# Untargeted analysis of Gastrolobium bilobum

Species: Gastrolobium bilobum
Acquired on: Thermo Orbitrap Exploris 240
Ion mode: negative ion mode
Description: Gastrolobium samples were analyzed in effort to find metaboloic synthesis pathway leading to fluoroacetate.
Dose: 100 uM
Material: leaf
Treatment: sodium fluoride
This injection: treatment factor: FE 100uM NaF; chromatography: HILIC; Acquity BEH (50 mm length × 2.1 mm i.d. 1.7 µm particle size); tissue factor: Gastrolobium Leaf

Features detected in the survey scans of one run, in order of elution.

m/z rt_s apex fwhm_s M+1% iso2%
729.2306 125 1.1e5 1 - -
393.1346 125 1.1e5 1 - -
249.9423 125 9.1e4 1 - -
409.1210 125 6.8e4 1 - -
551.1829 125 5.0e5 1 28 15
391.1278 125 4.7e5 1 - -
229.9372 125 4.6e5 1 - -
521.1724 125 2.8e5 1 28 -
407.1146 125 2.6e5 1 - -
392.1310 125 2.3e5 1 - -
59.2418 125 1.8e5 1 - -
494.1715 125 1.2e5 1 - -
459.1151 125 1.0e5 1 - -
227.0569 125 9.1e4 2 - -
505.0989 125 3.1e5 1 26 -
523.0892 125 2.5e5 2 - -
379.0812 125 2.3e5 2 - -
538.1891 125 9.9e4 1 55 -
509.0213 125 6.3e4 1 - -
471.0758 125 6.0e4 1 - -
409.0966 125 5.9e4 2 - -
436.0314 125 5.5e4 1 - -
469.1172 125 2.5e5 1 - -
431.1407 125 1.5e5 1 - -
547.1879 125 3.9e5 1 29 -
418.1204 125 3.3e5 1 19 -
355.1247 125 1.4e5 1 - -
68.9959 125 1.0e5 2 - -
184.9928 125 6.3e4 6 - -
225.0616 125 2.5e5 2 - -
98.9068 126 9.2e4 1 - -
155.8741 126 6.7e4 2 - -
134.8652 126 5.0e5 1 - -
136.8631 126 2.6e5 1 - -
248.9604 126 1.9e5 1 - -
316.9480 126 1.3e5 1 - -
180.9731 126 1.2e5 1 - -
394.8908 126 8.6e4 1 - -
326.9034 126 8.5e4 1 - -
197.9633 126 8.5e4 1 - -
126.9050 126 5.9e4 3 - -
321.0826 126 5.7e4 1 - -
384.9353 126 5.5e4 1 - -
138.8601 126 5.5e4 1 - -
359.1197 126 5.2e5 1 14 -
376.1098 126 3.4e5 1 12 -
327.0310 126 2.6e5 1 - -
146.9659 126 1.7e5 1 - -
367.9065 126 1.4e5 1 - -
395.0182 126 6.7e4 1 - -
129.9758 126 5.9e4 1 - -
405.1013 126 6.3e5 2 - -
427.1074 126 3.4e5 1 19 -
349.0907 126 1.8e5 1 - -
215.0328 126 8.2e4 2 - -
463.1671 126 6.4e4 1 - -
249.0147 126 5.6e4 1 - -
281.0878 126 3.8e5 1 - -
349.0755 126 1.1e5 1 - -
182.9780 126 6.9e4 1 - -
363.0912 126 6.6e4 2 - -
313.1137 126 3.0e5 1 30 -
191.0661 126 1.4e5 2 - -
459.1832 126 8.8e4 1 - -
203.1038 126 6.9e4 1 - -
371.1196 126 3.1e5 2 - -
281.0368 126 2.4e5 1 - -
381.1007 126 1.2e5 1 - -
300.9201 126 5.6e4 3 - -
213.0493 127 6.5e5 1 16 10
359.1071 127 3.0e5 1 30 -
331.9954 127 2.8e5 1 - -
127.0513 127 1.2e5 1 - -
285.9898 127 1.0e5 1 - -
349.0242 127 1.0e5 1 - -
105.0193 127 9.4e4 1 - -
384.0868 127 6.8e4 2 - -
273.9787 127 2.2e5 2 - -
365.0726 127 7.2e4 1 - -
365.0213 127 6.7e4 1 - -
68.9958 127 7.9e4 3 - -
318.0806 127 2.1e5 1 - -
547.1877 127 1.6e5 1 - -
272.0865 127 8.5e4 1 - -
104.0353 127 6.1e5 1 11 -
172.0228 127 2.0e5 1 - -
189.0128 127 1.0e5 1 - -
231.0598 127 9.3e4 1 - -
240.0101 127 8.0e4 1 - -
254.0155 127 1.4e5 1 - -
290.9523 127 8.9e4 3 - -
258.0707 127 5.6e4 1 - -
341.1089 128 2.2e5 1 - -
311.0224 128 1.9e5 1 - -
389.0927 128 1.2e5 1 - -
248.9218 128 1.1e5 1 - -
288.9546 128 9.7e4 2 - -
236.0777 128 8.2e4 1 - -
146.0347 128 7.3e4 2 - -
290.9812 128 5.9e4 3 - -
